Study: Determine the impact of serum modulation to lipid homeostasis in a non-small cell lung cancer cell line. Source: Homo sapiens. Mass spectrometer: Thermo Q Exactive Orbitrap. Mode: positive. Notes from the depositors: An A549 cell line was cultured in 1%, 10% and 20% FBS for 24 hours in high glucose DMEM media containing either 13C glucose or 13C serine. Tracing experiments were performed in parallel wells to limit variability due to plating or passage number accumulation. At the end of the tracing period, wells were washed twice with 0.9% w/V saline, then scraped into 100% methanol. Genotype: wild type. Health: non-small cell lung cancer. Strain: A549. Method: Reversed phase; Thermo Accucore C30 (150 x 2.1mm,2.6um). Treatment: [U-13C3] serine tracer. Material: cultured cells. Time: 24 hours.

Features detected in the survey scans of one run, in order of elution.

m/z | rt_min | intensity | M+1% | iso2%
787.524 | 17.40 | 1.8e5 | - | -
388.393 | 17.40 | 1.4e5 | - | -
776.250 | 17.40 | 1.2e5 | - | -
753.560 | 17.41 | 3.8e5 | - | -
794.546 | 17.41 | 2.9e5 | 71 | -
1129.338 | 17.41 | 2.7e5 | - | -
685.565 | 17.41 | 2.6e5 | - | -
823.587 | 17.41 | 2.0e5 | - | -
1067.328 | 17.41 | 1.8e5 | 195 | -
789.534 | 17.41 | 1.7e5 | - | -
443.340 | 17.41 | 1.3e5 | - | -
630.331 | 17.41 | 1.2e5 | - | -
1119.826 | 17.41 | 1.1e5 | - | -
492.476 | 17.41 | 1.0e5 | - | -
607.456 | 17.41 | 1.0e5 | - | -
716.045 | 17.42 | 6.6e5 | 78 | -
813.537 | 17.42 | 2.8e5 | 65 | -
1079.824 | 17.42 | 2.7e5 | 82 | -
792.536 | 17.42 | 1.9e5 | - | -
777.557 | 17.42 | 1.8e5 | - | -
827.614 | 17.42 | 1.6e5 | - | -
709.588 | 17.42 | 1.6e5 | - | -
871.543 | 17.42 | 1.6e5 | - | -
552.272 | 17.42 | 1.3e5 | - | -
1091.327 | 17.42 | 1.2e5 | - | -
724.027 | 17.42 | 9.6e4 | - | -
703.772 | 17.42 | 9.4e4 | - | -
604.346 | 17.42 | 9.3e4 | - | -
727.538 | 17.43 | 3.7e5 | - | -
753.542 | 17.43 | 1.6e5 | - | -
1012.790 | 17.43 | 1.3e5 | - | -
522.203 | 17.43 | 1.0e5 | - | -
1078.316 | 17.44 | 2.5e5 | 128 | -
1080.301 | 17.45 | 4.5e5 | 40 | -
774.251 | 17.45 | 3.3e5 | 53 | -
870.538 | 17.45 | 1.9e5 | - | -
1068.809 | 17.45 | 1.6e5 | 103 | -
1070.312 | 17.45 | 1.4e5 | - | -
787.479 | 17.45 | 1.3e5 | - | -
399.250 | 17.45 | 1.2e5 | - | -
